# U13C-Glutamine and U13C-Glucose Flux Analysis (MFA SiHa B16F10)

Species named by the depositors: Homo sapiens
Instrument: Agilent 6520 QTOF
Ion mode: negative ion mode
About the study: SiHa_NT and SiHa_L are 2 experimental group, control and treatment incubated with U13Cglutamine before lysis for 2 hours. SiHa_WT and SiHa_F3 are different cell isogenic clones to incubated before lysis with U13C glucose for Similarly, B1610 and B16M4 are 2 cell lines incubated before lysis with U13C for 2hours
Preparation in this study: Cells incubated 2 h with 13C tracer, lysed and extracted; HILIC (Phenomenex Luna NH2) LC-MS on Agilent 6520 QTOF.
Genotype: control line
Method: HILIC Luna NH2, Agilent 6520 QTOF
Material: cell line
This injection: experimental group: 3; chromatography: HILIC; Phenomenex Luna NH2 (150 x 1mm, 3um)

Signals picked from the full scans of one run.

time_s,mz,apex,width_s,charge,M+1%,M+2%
984,999.918,1.3e4,4,-,-,-
984,705.990,8.7e3,3,-,-,-
984,691.976,6.0e3,4,-,-,-
984,1176.232,3.6e3,6,-,-,-
985,334.865,5.3e3,18,-,-,-
986,288.950,9.4e3,9,1,19,14
987,366.930,4.3e3,12,-,-,-
989,336.898,7.2e3,39,1,26,23
990,478.988,4.5e3,9,1,29,15
991,401.012,5.9e3,12,1,18,11
992,336.907,7.3e3,15,1,30,23
993,258.930,4.2e3,15,-,-,-
994,306.086,2.4e4,15,1,15,-
994,207.077,5.4e3,10,-,-,-
994,165.028,4.8e3,13,-,-,-
995,346.064,3.3e4,17,-,-,-
995,121.037,5.6e3,12,-,-,-
997,351.080,7.0e3,13,-,-,-
998,292.900,8.3e3,18,-,-,-
998,328.060,4.5e3,8,-,-,-
998,210.928,3.7e3,7,-,-,-
999,175.052,1.6e4,15,1,13,-
1001,232.932,2.1e4,11,-,-,-
1001,136.945,1.0e4,15,-,-,-
1001,173.966,7.7e3,12,-,-,-
1001,156.958,4.0e3,9,-,-,-
1002,194.913,7.4e3,12,-,-,-
1003,154.956,4.1e4,15,-,-,-
1004,172.967,6.4e4,15,-,-,-
1004,232.935,2.1e4,9,-,-,-
1004,155.955,5.0e3,16,-,-,-
1004,248.983,4.4e3,15,-,-,-
1005,132.947,3.6e3,6,-,-,-
1008,286.913,4.1e3,11,-,-,-
1009,119.035,2.6e4,4,-,-,-
1009,805.984,1.7e4,8,1,21,-
1009,1040.038,9.6e3,4,1,26,-
1009,966.001,4.7e3,4,1,63,-
1011,633.127,9.2e3,21,-,-,-
1011,156.946,4.1e3,42,-,-,-
